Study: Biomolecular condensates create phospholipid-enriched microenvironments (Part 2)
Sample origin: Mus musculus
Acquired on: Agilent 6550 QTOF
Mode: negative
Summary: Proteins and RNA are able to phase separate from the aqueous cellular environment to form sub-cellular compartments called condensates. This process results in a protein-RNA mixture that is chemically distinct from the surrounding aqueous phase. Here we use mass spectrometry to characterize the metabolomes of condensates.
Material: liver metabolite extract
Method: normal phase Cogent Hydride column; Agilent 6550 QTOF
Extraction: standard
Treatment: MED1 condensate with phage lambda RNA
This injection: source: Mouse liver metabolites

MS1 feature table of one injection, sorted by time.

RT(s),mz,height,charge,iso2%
1637,348.059,1.4e4,-,-
1637,180.991,1.2e4,-,-
1639,308.999,1.2e4,-,-
1640,290.034,1.2e4,-,-
1644,254.995,1.4e4,-,-
1645,139.998,1.2e4,-,-
1647,281.045,1.4e4,-,-
1648,234.027,1.7e4,-,-
1648,353.034,1.4e4,-,-
1649,294.983,1.2e4,-,-
1651,142.994,1.4e4,-,-
1652,276.994,1.6e4,-,-
1652,120.035,1.5e4,-,-
1652,283.264,1.4e4,-,-
1655,275.058,1.6e4,-,-
1655,235.021,1.5e4,-,-
1658,326.989,1.4e4,-,-
1664,235.041,2.3e4,-,-
1666,132.014,1.7e4,-,-
1666,391.008,1.4e4,-,-
1667,346.000,1.4e4,-,-
1672,674.041,1.5e4,-,-
1673,147.031,1.6e4,-,-
1674,153.012,1.6e4,-,-
1677,235.043,2.6e4,-,-
1677,223.011,1.7e4,-,-
1681,117.020,1.8e4,-,-
1682,957.183,1.6e4,-,-
1699,351.048,1.7e4,-,-
1701,407.091,1.7e4,-,-
1710,275.058,1.6e4,-,-
1714,289.273,2.0e4,-,-
1719,332.042,1.6e4,-,-
1720,234.026,1.5e4,-,-
1721,117.020,1.7e4,-,-
1721,103.024,1.5e4,-,-
1731,289.280,2.0e4,-,-
1731,430.094,1.7e4,-,-
